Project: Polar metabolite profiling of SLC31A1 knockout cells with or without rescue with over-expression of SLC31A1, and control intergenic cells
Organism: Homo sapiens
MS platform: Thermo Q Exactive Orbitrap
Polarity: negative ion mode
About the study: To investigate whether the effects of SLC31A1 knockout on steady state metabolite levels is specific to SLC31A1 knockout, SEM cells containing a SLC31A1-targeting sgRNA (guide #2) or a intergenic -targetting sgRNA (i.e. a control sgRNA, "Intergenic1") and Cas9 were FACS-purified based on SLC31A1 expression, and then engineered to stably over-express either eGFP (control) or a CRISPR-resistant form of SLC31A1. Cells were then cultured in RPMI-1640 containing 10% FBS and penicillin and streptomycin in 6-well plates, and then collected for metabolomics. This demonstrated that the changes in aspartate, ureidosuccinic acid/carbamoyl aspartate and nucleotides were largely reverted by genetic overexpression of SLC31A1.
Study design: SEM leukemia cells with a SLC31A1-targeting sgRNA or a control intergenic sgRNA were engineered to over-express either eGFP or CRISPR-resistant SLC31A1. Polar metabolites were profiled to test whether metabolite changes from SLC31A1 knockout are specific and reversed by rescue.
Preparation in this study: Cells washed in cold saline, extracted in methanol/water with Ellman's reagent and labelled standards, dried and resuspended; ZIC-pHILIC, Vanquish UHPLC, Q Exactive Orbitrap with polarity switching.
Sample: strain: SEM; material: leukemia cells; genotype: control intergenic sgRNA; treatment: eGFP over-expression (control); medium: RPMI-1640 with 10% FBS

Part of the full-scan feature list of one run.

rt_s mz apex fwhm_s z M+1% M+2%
513 391.969 3.2e5 6 - - -
513 290.057 2.7e5 6 - - -
515 249.042 2.3e6 8 - - -
515 162.839 1.6e6 10 - - -
515 272.022 1.1e6 6 - - -
515 349.039 1.1e6 12 - - -
515 423.076 8.9e5 11 - - -
515 369.013 7.8e5 11 - - -
515 248.046 6.9e5 7 - - -
515 244.987 5.4e5 29 - - -
515 363.974 5.4e5 5 - - -
515 422.080 4.9e5 11 - - -
515 76.763 4.8e5 8 - - -
515 91.740 3.4e5 10 - - -
515 381.989 3.3e5 6 - - -
516 246.030 3.8e5 6 - - -
517 203.037 3.7e6 8 - - -
517 161.026 2.4e6 18 - - -
517 232.051 1.8e6 6 - - -
517 262.062 1.7e6 5 - - -
517 327.057 1.5e6 10 - - -
517 291.053 8.8e5 6 - - -
517 451.071 7.6e5 8 - - -
517 160.030 6.2e5 11 - - -
517 394.008 6.2e5 9 - - -
517 324.062 5.5e5 5 - - -
517 243.030 5.0e5 12 - - -
517 164.836 4.6e5 6 - - -
517 290.033 4.4e5 5 - - -
517 293.068 4.0e5 6 - - -
517 450.075 3.5e5 10 - - -
517 403.036 3.2e5 3 - - -
518 247.027 1.5e6 8 - - -
518 261.042 1.5e6 6 - - -
518 294.052 1.4e6 6 - - -
518 325.058 1.1e6 17 - - -
518 383.027 3.8e6 6 1 12 7
518 293.032 1.9e6 6 - - -
518 382.030 1.9e6 6 - - -
518 381.011 1.8e6 5 - - -
518 322.046 1.4e6 6 - - -
518 274.025 1.2e6 7 - - -
518 229.035 1.2e6 7 - - -
518 380.015 8.9e5 5 - - -
518 413.037 8.1e5 5 - - -
518 276.053 6.5e5 2 - - -
518 184.025 6.3e5 10 - - -
518 292.888 5.9e5 6 - - -
518 262.038 4.9e5 5 - - -
518 412.041 4.8e5 5 - - -
518 353.054 4.6e5 5 - - -
518 242.067 4.4e5 6 - - -
518 441.033 3.9e5 6 - - -
518 242.012 3.7e5 3 - - -
518 260.046 3.6e5 5 - - -
518 398.956 3.2e5 6 - - -
518 399.022 3.0e5 3 - - -
518 460.008 3.0e5 5 - - -
518 395.063 2.7e5 3 - - -
518 333.045 2.7e5 5 - - -
519 411.022 2.8e6 5 1 14 -
519 410.026 1.6e6 5 - - -
519 296.885 5.3e5 5 - - -
519 231.032 4.9e5 6 - - -
519 438.966 4.8e5 6 - - -
519 461.004 4.8e5 6 - - -
519 437.968 3.9e5 5 - - -
519 440.036 3.3e5 6 - - -
519 593.941 2.8e5 8 - - -
520 790.938 3.4e6 22 1 33 -
520 323.079 3.3e6 6 1 12 -
520 351.074 3.3e6 7 1 15 -
520 546.959 2.1e6 6 1 27 12
520 268.018 1.8e6 7 - - -
520 141.031 1.6e6 8 - - -
520 315.984 1.5e6 7 - - -
520 362.986 1.5e6 5 - - -
520 380.986 1.5e6 28 - - -
520 321.063 1.4e6 8 - - -
520 394.987 1.3e6 13 - - -
520 235.046 1.2e6 9 - - -
520 191.037 1.2e6 13 - - -
520 326.881 1.2e6 11 - - -
520 260.992 1.1e6 19 - - -
520 625.950 1.1e6 8 - - -
520 262.056 9.4e5 5 - - -
520 216.051 9.4e5 14 - - -
520 322.083 9.1e5 4 - - -
520 298.886 9.0e5 8 - - -
520 350.078 9.0e5 7 - - -
520 217.035 8.5e5 11 - - -
520 240.003 8.0e5 7 - - -
520 324.880 7.9e5 8 - - -
520 322.881 7.5e5 8 - - -
520 323.882 7.3e5 10 - - -
520 268.801 7.1e5 7 - - -
520 361.990 7.0e5 6 - - -
520 267.998 6.9e5 5 - - -
520 488.999 6.8e5 4 - - -
520 277.057 6.8e5 7 - - -
520 119.035 6.4e5 10 - - -
520 342.978 6.3e5 4 - - -
520 202.055 6.1e5 6 - - -
520 103.000 6.0e5 8 - - -
520 325.881 5.8e5 7 - - -
520 466.961 5.8e5 7 - - -
520 270.798 5.7e5 6 - - -
520 283.010 5.7e5 9 - - -
520 409.006 5.7e5 5 - - -
520 353.090 5.7e5 5 - - -
520 388.983 5.6e5 6 - - -
520 283.987 5.4e5 7 - - -
520 168.836 5.3e5 6 - - -
520 439.017 5.3e5 5 - - -
520 311.006 4.9e5 13 - - -
520 220.983 4.8e5 12 - - -
520 271.023 4.6e5 5 - - -
520 362.054 4.5e5 10 - - -
520 438.020 4.2e5 6 - - -
520 335.063 4.2e5 8 - - -
520 259.046 4.1e5 10 - - -
520 360.988 4.1e5 7 - - -
520 292.036 4.0e5 9 - - -
520 345.995 3.9e5 3 - - -
520 403.093 3.8e5 16 - - -
520 333.062 3.8e5 11 - - -
520 299.966 3.7e5 10 - - -
520 309.915 3.7e5 6 - - -
520 287.935 3.6e5 8 - - -
520 506.981 3.6e5 5 - - -
520 126.020 3.6e5 13 - - -
520 440.964 3.3e5 5 - - -
520 199.991 3.3e5 6 - - -
520 319.995 3.2e5 5 - - -
520 394.757 3.2e5 8 - - -
520 488.004 3.1e5 5 - - -
520 378.971 3.0e5 21 - - -
520 285.046 3.0e5 5 - - -
520 294.885 2.8e5 8 - - -
521 266.002 3.6e6 8 - - -
521 343.980 1.2e6 10 - - -
521 357.976 4.6e5 8 - - -
521 427.053 3.4e5 5 - - -
521 370.972 3.2e5 6 - - -
521 189.021 2.9e6 11 - - -
521 179.056 1.6e6 10 - - -
521 181.992 1.4e6 21 - - -
521 313.969 1.4e6 11 - - -
521 88.004 1.3e6 14 - - -
521 235.057 1.2e6 11 - - -
521 192.051 1.2e6 18 - - -
521 162.041 1.1e6 16 - - -
521 187.036 9.9e5 8 - - -
521 346.992 9.7e5 8 - - -
521 561.970 9.6e5 11 1 30 -
521 217.048 9.2e5 8 - - -
521 102.020 8.3e5 13 - - -
521 170.833 8.1e5 17 - - -
521 189.052 7.8e5 13 - - -
521 120.977 7.1e5 8 - - -
521 158.014 7.0e5 8 - - -
521 358.972 6.6e5 8 - - -
521 237.987 6.4e5 7 - - -
521 422.954 6.1e5 8 - - -
521 138.002 5.7e5 14 - - -
521 238.985 5.4e5 11 - - -
521 192.981 4.9e5 11 - - -
521 200.020 4.1e5 6 - - -
521 285.009 3.9e5 6 - - -
521 290.052 3.7e5 3 - - -
521 426.057 3.6e5 5 - - -
521 177.860 3.5e5 6 - - -
521 285.956 3.5e5 5 - - -
521 161.842 3.3e5 6 - - -
521 270.976 3.2e5 8 - - -
521 448.949 2.9e5 5 - - -
521 310.009 2.9e5 6 - - -
521 460.961 2.8e5 5 - - -
521 426.954 2.8e5 8 - - -
521 282.014 2.8e5 8 - - -
521 367.105 2.7e5 3 - - -
523 130.889 3.7e6 11 1 12 33
523 128.892 3.3e6 11 - - -
523 426.937 3.0e6 23 1 17 -
523 330.919 2.7e6 14 1 27 44
523 290.088 2.6e6 10 - - -
523 159.011 2.1e6 13 - - -
523 193.035 2.0e6 11 - - -
523 275.013 1.8e6 10 - - -
523 253.056 1.7e6 13 - - -
523 136.863 1.6e6 33 - - -
523 185.987 1.5e6 21 - - -
523 326.065 1.3e6 8 1 14 45
523 416.947 1.1e6 5 - - -
523 206.067 9.3e5 16 - - -
523 132.030 9.3e5 16 - - -
523 183.013 9.2e5 22 - - -
523 313.909 8.8e5 11 - - -
523 246.057 8.7e5 12 - - -
523 276.987 8.6e5 20 - - -
